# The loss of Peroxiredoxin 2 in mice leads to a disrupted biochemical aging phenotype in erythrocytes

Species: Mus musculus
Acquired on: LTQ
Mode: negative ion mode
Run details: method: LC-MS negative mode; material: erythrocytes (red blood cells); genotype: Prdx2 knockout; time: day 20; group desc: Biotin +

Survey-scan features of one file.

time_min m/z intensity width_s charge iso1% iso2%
6.05 710.0 6.2e3 5 - - -
6.05 455.6 3.2e3 4 - - -
6.06 888.6 1.6e4 7 - - -
6.06 136.1 1.2e4 45 - - -
6.06 261.3 1.1e4 2 - - -
6.06 239.2 8.7e3 8 - - -
6.06 132.2 8.7e3 12 - - -
6.06 324.7 8.6e3 4 - - -
6.06 400.6 7.7e3 2 - - -
6.06 689.9 7.4e3 4 - - -
6.06 778.5 5.8e3 9 - - -
6.06 391.4 5.7e3 6 - - -
6.06 234.2 5.4e3 13 - - -
6.06 580.5 4.9e3 5 - - -
6.06 583.7 4.5e3 3 - - -
6.06 907.1 4.4e3 3 - - -
6.06 882.0 4.0e3 7 - - -
6.06 840.4 3.9e3 5 - - -
6.06 713.7 3.7e3 2 - - -
6.06 566.7 2.9e3 7 - - -
6.07 162.2 1.1e4 8 - - -
6.07 242.2 1.1e4 7 - - -
6.07 902.9 7.3e3 3 - - -
6.07 386.5 5.7e3 6 - - -
6.07 658.8 4.8e3 4 - - -
6.07 675.7 4.0e3 6 - - -
6.07 647.9 9.3e3 10 - - -
6.07 309.4 8.6e3 14 - - -
6.07 595.9 7.2e3 4 - - -
6.07 371.2 6.3e3 4 - - -
6.07 816.4 6.0e3 3 - - -
6.07 142.3 5.6e3 15 - - -
6.07 235.2 5.5e3 7 - - -
6.07 910.2 5.3e3 4 - - -
6.07 429.8 5.2e3 4 - - -
6.07 610.1 4.8e3 4 - - -
6.07 441.7 4.3e3 4 - - -
6.08 762.6 1.6e4 8 1 76 -
6.08 325.3 1.5e4 2 - - -
6.08 506.2 1.3e4 7 - - -
6.08 393.3 8.8e3 3 - - -
6.08 341.4 6.6e3 6 - - -
6.08 479.4 5.8e3 3 - - -
6.08 732.8 5.4e3 5 - - -
6.08 815.6 5.3e3 3 - - -
6.08 625.1 4.7e3 8 - - -
6.08 240.3 4.5e3 6 - - -
6.08 498.6 3.8e3 4 - - -
6.08 710.8 3.8e3 4 - - -
6.08 521.4 2.8e3 4 - - -
6.08 655.7 2.8e3 4 - - -
6.09 373.5 1.3e4 11 - - -
6.09 807.5 1.3e4 9 - - -
6.09 365.3 8.9e3 8 - - -
6.09 795.3 5.1e3 10 - - -
6.09 722.8 4.9e3 9 - - -
6.09 305.3 3.4e3 7 - - -
6.09 304.3 3.4e3 5 - - -
6.09 385.2 3.2e3 3 - - -
6.09 512.7 2.6e3 3 - - -
6.09 814.5 2.2e3 4 - - -
6.09 119.1 1.5e4 46 - - -
6.09 396.4 1.5e4 2 - - -
6.09 210.1 1.3e4 8 - - -
6.09 102.2 1.3e4 27 - - -
6.09 372.5 1.2e4 4 - - -
6.09 353.1 1.1e4 3 - - -
6.09 905.7 6.0e3 5 - - -
6.09 624.0 3.7e3 9 - - -
6.09 552.4 3.7e3 3 - - -
6.09 534.5 3.5e3 5 - - -
6.09 453.4 3.2e3 5 - - -
6.10 822.3 1.4e4 18 1 37 -
6.10 352.6 1.1e4 9 - - -
6.10 793.6 8.2e3 3 - - -
6.10 310.4 7.3e3 12 - - -
6.10 368.3 4.9e3 3 - - -
6.10 932.7 4.4e3 3 - - -
6.10 891.6 4.1e3 4 - - -
6.10 914.7 3.7e3 6 - - -
6.10 390.6 3.3e3 7 - - -
6.11 610.7 1.0e4 3 - - -
6.11 794.1 9.4e3 4 - - -
6.11 300.3 8.3e3 7 - - -
6.11 817.2 7.7e3 6 - - -
6.11 868.2 6.3e3 7 - - -
6.11 668.0 6.3e3 5 - - -
6.11 408.6 5.5e3 9 - - -
6.11 828.9 5.4e3 4 - - -
6.11 779.5 4.7e3 4 - - -
6.11 917.7 4.0e3 5 - - -
6.11 865.9 4.0e3 4 - - -
6.11 246.1 3.8e3 9 - - -
6.11 578.6 3.0e3 4 - - -
6.11 638.5 1.4e4 4 - - -
6.11 816.1 8.8e3 9 - - -
6.11 270.4 8.4e3 9 - - -
6.11 363.2 7.6e3 7 - - -
6.11 397.9 7.0e3 4 - - -
6.11 854.1 5.8e3 14 - - -
6.11 733.6 5.1e3 10 - - -
6.11 222.4 4.8e3 4 - - -
6.11 443.4 4.2e3 11 - - -
6.11 387.1 4.1e3 4 - - -
6.11 306.4 3.5e3 4 - - -
6.11 434.5 2.3e3 4 - - -
6.12 719.6 1.5e4 8 - - -
6.12 327.2 1.2e4 4 - - -
6.12 392.5 1.0e4 14 - - -
6.12 464.4 9.1e3 6 - - -
6.12 441.3 5.4e3 13 - - -
6.12 855.3 5.0e3 12 - - -
6.12 370.5 4.6e3 7 - - -
6.12 224.2 4.4e3 9 - - -
6.12 626.4 4.3e3 3 - - -
6.12 688.8 4.3e3 13 - - -
6.12 521.6 3.8e3 4 - - -
6.12 866.7 3.7e3 6 - - -
6.12 701.5 2.9e3 6 - - -
6.12 451.6 2.8e3 3 - - -
6.13 264.2 1.1e4 10 - - -
6.13 877.5 9.5e3 7 - - -
6.13 393.4 8.5e3 10 - - -
6.13 830.9 8.3e3 2 - - -
6.13 856.1 7.3e3 2 - - -
6.13 842.1 7.3e3 7 - - -
6.13 704.7 6.4e3 2 - - -
6.13 829.9 4.9e3 5 - - -
6.13 247.2 4.2e3 7 - - -
6.13 654.7 3.5e3 4 - - -
6.13 921.3 3.2e3 4 - - -
6.13 216.3 3.1e3 7 - - -
6.13 726.5 2.6e3 2 - - -
6.13 680.7 1.2e4 7 - - -
6.13 197.2 1.0e4 5 - - -
6.13 258.4 8.7e3 3 - - -
6.13 676.7 7.0e3 4 - - -
6.13 456.6 5.4e3 6 - - -
6.13 296.4 5.3e3 12 - - -
6.13 156.2 4.8e3 2 - - -
6.13 606.7 4.7e3 3 - - -
6.13 883.1 4.5e3 7 - - -
6.13 617.7 4.5e3 5 - - -
6.13 428.6 3.8e3 4 - - -
6.13 272.3 3.7e3 2 - - -
6.13 706.6 3.7e3 3 - - -
6.13 594.8 3.6e3 5 - - -
6.13 897.4 2.7e3 3 - - -
6.14 561.6 1.6e4 32 - - -
6.14 401.0 1.1e4 3 - - -
6.14 802.3 9.9e3 2 - - -
6.14 127.2 9.0e3 24 - - -
6.14 837.4 7.4e3 9 - - -
6.14 773.7 6.3e3 5 - - -
6.14 853.8 5.8e3 5 - - -
6.14 266.3 4.5e3 6 - - -
6.14 263.3 4.4e3 5 - - -
6.14 696.4 3.7e3 5 - - -
6.14 289.3 3.0e3 4 - - -
6.15 709.2 9.8e3 4 1 48 -
6.15 693.7 9.7e3 2 - - -
6.15 564.6 9.3e3 14 - - -
6.15 882.6 8.0e3 4 - - -
6.15 890.1 6.5e3 2 - - -
6.15 463.5 5.8e3 4 - - -
6.15 902.8 5.6e3 8 - - -
6.15 221.2 5.4e3 28 - - -
6.15 360.4 5.0e3 8 - - -
6.15 864.1 5.0e3 5 - - -
6.15 338.7 5.0e3 5 - - -
6.15 721.6 4.8e3 7 - - -
6.15 128.2 4.6e3 3 - - -
6.15 711.5 4.4e3 3 - - -
6.15 673.6 3.2e3 6 - - -
6.16 357.2 7.6e3 7 - - -
6.16 931.6 7.4e3 5 - - -
6.16 680.3 7.4e3 6 - - -
6.16 665.9 7.2e3 3 - - -
6.16 652.7 7.1e3 8 - - -
6.16 913.6 6.1e3 4 - - -
6.16 904.8 5.0e3 5 - - -
6.16 366.5 4.7e3 11 - - -
6.16 449.5 3.3e3 3 - - -
6.16 240.2 2.9e3 11 - - -
6.16 843.7 1.3e4 7 - - -
6.16 845.1 1.2e4 7 - - -
6.16 276.5 9.7e3 5 - - -
6.16 691.5 8.8e3 7 - - -
6.16 298.4 8.8e3 4 - - -
6.16 342.4 6.7e3 12 - - -
6.16 160.2 6.3e3 15 - - -
6.16 375.3 6.1e3 8 - - -
6.16 397.5 4.9e3 5 - - -
6.16 669.3 4.7e3 4 - - -
6.16 307.4 3.9e3 6 - - -
6.16 563.8 3.7e3 4 - - -
6.16 704.3 3.1e3 3 - - -
6.16 566.7 3.1e3 8 - - -
6.17 312.4 9.4e3 5 - - -
6.17 418.4 9.2e3 4 - - -
6.17 849.3 7.9e3 6 - - -
6.17 734.6 7.4e3 4 - - -
6.17 856.3 6.6e3 4 - - -
6.17 679.8 6.5e3 6 - - -
6.17 439.5 6.2e3 4 - - -
6.17 324.3 5.8e3 5 - - -
6.17 478.3 5.4e3 3 - - -
6.17 371.0 5.4e3 6 - - -
6.17 504.5 4.4e3 8 - - -
6.17 907.5 4.2e3 2 - - -
6.17 322.5 4.1e3 7 - - -
6.17 533.4 3.7e3 4 - - -
6.17 308.4 3.3e3 10 - - -
6.17 535.4 2.7e3 4 - - -
6.17 547.5 2.6e3 2 - - -
6.18 637.6 1.5e4 12 - - -
6.18 888.2 9.9e3 6 - - -
6.18 803.6 8.7e3 14 - - -
6.18 709.7 7.7e3 7 - - -
6.18 749.0 7.7e3 3 - - -
6.18 416.3 6.2e3 8 - - -
6.18 399.8 5.7e3 3 - - -
6.18 830.3 5.0e3 10 - - -
6.18 226.2 4.9e3 15 - - -
6.18 653.9 4.5e3 2 - - -
6.18 895.5 4.4e3 7 - - -
6.18 385.3 4.1e3 2 - - -
6.18 321.4 3.7e3 9 - - -
6.18 627.5 3.5e3 3 - - -
6.18 694.2 1.1e4 5 - - -
6.18 871.3 1.1e4 10 - - -
6.18 374.5 8.3e3 4 - - -
6.18 679.3 6.9e3 7 - - -
6.18 723.7 5.9e3 2 1 68 -
6.18 828.3 5.9e3 3 - - -
6.18 593.8 5.3e3 4 - - -
6.18 302.1 4.5e3 6 - - -
6.18 690.1 4.1e3 4 - - -
6.18 676.7 3.9e3 3 - - -
6.18 701.7 3.9e3 5 - - -
6.18 455.5 3.8e3 2 - - -
6.18 623.7 3.5e3 5 - - -
6.18 468.5 2.5e3 6 - - -
6.18 744.4 2.0e3 6 - - -
6.19 862.5 1.3e4 5 - - -
6.19 170.2 1.1e4 7 - - -
6.19 678.3 7.8e3 6 - - -
6.19 592.8 7.1e3 4 - - -
6.19 474.7 7.0e3 9 - - -
6.19 787.6 5.9e3 4 - - -
6.19 401.4 5.8e3 6 - - -
6.19 527.9 5.6e3 2 - - -
6.19 675.8 4.2e3 3 - - -
6.19 535.7 4.2e3 12 - - -
6.19 866.4 3.9e3 2 - - -
6.19 611.6 3.6e3 2 - - -
6.20 326.9 9.7e3 9 - - -
6.20 176.1 6.9e3 5 - - -
6.20 889.3 6.9e3 2 - - -
6.20 878.3 6.3e3 3 1 81 -
6.20 565.6 5.4e3 8 - - -
6.20 260.1 5.2e3 8 - - -
6.20 841.7 5.2e3 7 - - -
6.20 732.6 5.0e3 10 - - -
6.20 218.0 4.9e3 2 - - -
6.20 619.7 4.7e3 6 - - -
6.20 668.2 4.3e3 5 - - -
6.20 688.4 4.1e3 4 - - -
6.20 881.6 3.9e3 9 - - -
6.20 489.3 2.3e3 4 - - -
6.20 373.1 1.5e4 4 - - -
6.20 328.5 8.1e3 5 - - -
6.20 694.8 6.8e3 8 - - -
6.20 915.6 6.6e3 3 - - -
6.20 735.4 6.5e3 5 1 75 -
6.20 338.3 5.7e3 6 - - -
6.20 216.8 5.3e3 3 - - -
6.20 431.4 5.3e3 7 - - -
6.20 387.3 4.0e3 5 - - -
6.20 305.3 4.0e3 3 - - -
6.20 222.2 4.0e3 15 - - -
6.20 606.8 3.9e3 5 - - -
6.20 901.7 3.8e3 6 - - -
6.20 674.7 3.7e3 5 - - -
6.20 812.5 3.6e3 6 - - -
6.20 867.3 3.5e3 5 - - -
6.20 258.1 3.5e3 4 - - -
6.20 706.9 3.2e3 5 - - -
6.20 335.4 3.1e3 5 - - -
6.20 262.3 2.7e3 8 - - -
6.20 433.3 2.4e3 4 - - -
6.20 911.7 2.4e3 2 - - -
6.21 415.2 1.1e4 4 - - -
6.21 691.9 8.2e3 4 - - -
6.21 353.4 7.3e3 12 - - -
6.21 356.3 6.0e3 8 - - -
6.21 890.8 3.9e3 5 - - -
6.21 912.5 3.8e3 2 - - -
6.21 421.6 3.6e3 3 - - -
6.21 462.4 3.3e3 5 - - -
6.22 887.3 1.5e4 3 - - -
6.22 505.8 8.6e3 2 - - -
6.22 857.4 8.5e3 6 - - -
6.22 382.6 6.6e3 4 - - -
6.22 287.5 5.4e3 5 - - -
6.22 438.5 4.7e3 5 - - -
6.22 369.3 3.1e3 2 - - -
6.22 442.8 2.9e3 8 - - -
6.23 861.4 1.6e4 5 - - -
6.23 845.4 1.5e4 9 - - -
6.23 869.5 6.7e3 2 - - -
6.23 355.1 6.2e3 5 - - -
6.23 412.6 6.0e3 6 - - -
6.23 893.5 4.4e3 3 - - -
6.23 584.1 3.8e3 3 - - -
6.23 852.4 3.3e3 7 - - -
6.23 302.4 3.2e3 7 - - -
6.23 829.3 3.2e3 7 - - -
6.23 838.4 3.1e3 3 - - -
6.23 765.5 2.6e3 2 - - -
6.23 861.0 1.2e4 2 - - -
6.23 300.6 1.1e4 6 - - -
6.23 678.8 7.3e3 4 - - -
6.23 234.2 3.8e3 10 - - -
6.23 930.9 3.5e3 5 1 80 -
6.23 427.5 3.1e3 6 - - -
6.23 864.8 2.2e3 4 - - -
6.24 863.5 8.4e3 2 - - -
6.24 507.6 5.1e3 7 1 43 -
6.24 682.1 5.1e3 3 - - -
6.24 399.7 4.6e3 5 - - -
6.24 248.3 3.3e3 5 - - -
6.24 939.5 1.5e3 3 - - -
6.25 677.6 8.2e3 1 - - -
6.25 354.3 7.0e3 5 - - -
6.25 764.6 6.6e3 6 - - -
6.25 708.7 6.1e3 3 - - -
6.25 296.3 5.8e3 4 - - -
6.25 639.4 5.8e3 4 - - -
6.25 668.6 5.6e3 3 1 64 -
6.25 291.2 5.3e3 2 - - -
6.25 537.1 4.4e3 2 - - -
6.25 689.6 3.7e3 3 - - -
6.25 534.7 2.7e3 4 - - -
6.25 538.3 2.7e3 3 - - -
6.25 859.3 1.4e4 2 - - -
6.25 280.3 1.1e4 19 - - -
6.25 398.3 9.2e3 2 - - -
6.25 400.1 8.5e3 4 - - -
6.25 691.6 7.6e3 3 - - -
6.25 352.5 7.0e3 3 - - -
6.25 908.1 5.3e3 4 1 74 -
6.25 479.5 5.0e3 5 - - -
6.25 380.7 4.6e3 4 - - -
6.25 595.5 4.4e3 2 - - -
6.25 625.3 4.4e3 3 - - -
6.25 451.6 3.3e3 2 - - -
6.25 716.8 3.1e3 3 - - -
6.25 609.6 3.0e3 6 - - -
6.25 840.3 2.8e3 5 - - -
6.25 536.4 2.8e3 3 - - -
6.25 597.6 2.7e3 4 - - -
6.25 375.5 2.5e3 2 - - -
6.25 358.1 2.5e3 6 - - -
6.25 895.1 2.5e3 5 - - -
6.26 660.7 1.3e4 3 - - -
6.26 637.3 1.2e4 2 - - -
6.26 878.0 7.4e3 4 - - -
6.26 373.6 7.3e3 3 - - -
6.26 650.6 5.8e3 5 - - -
6.26 570.5 5.6e3 6 - - -
6.26 464.6 5.2e3 3 - - -
6.26 238.3 4.3e3 3 - - -
6.26 453.4 3.3e3 6 - - -
6.26 379.5 3.2e3 3 - - -
6.26 896.4 3.2e3 7 - - -
6.26 156.2 3.1e3 16 - - -
6.26 593.5 2.9e3 3 - - -
6.26 428.7 2.9e3 4 - - -
6.26 304.4 2.8e3 6 - - -
6.26 305.3 2.8e3 7 - - -
6.26 413.4 2.7e3 10 - - -
6.26 711.5 2.0e3 3 - - -
6.26 522.9 1.8e3 5 - - -
6.26 953.7 1.6e3 3 - - -
6.27 461.4 9.8e3 4 - - -
6.27 774.7 7.6e3 3 - - -
6.27 692.7 6.8e3 5 - - -
6.27 788.9 6.4e3 3 - - -
6.27 678.5 6.4e3 3 - - -
6.27 666.3 5.5e3 3 - - -
6.27 495.4 4.3e3 3 - - -
6.27 263.2 2.8e3 7 - - -
6.27 779.0 2.3e3 3 - - -
6.27 432.1 2.2e3 5 - - -
6.27 442.4 2.2e3 4 - - -
6.27 627.4 1.9e3 3 - - -
6.27 933.9 1.8e3 3 - - -
6.27 425.3 1.4e4 3 1 33 -
6.27 661.7 9.8e3 2 - - -
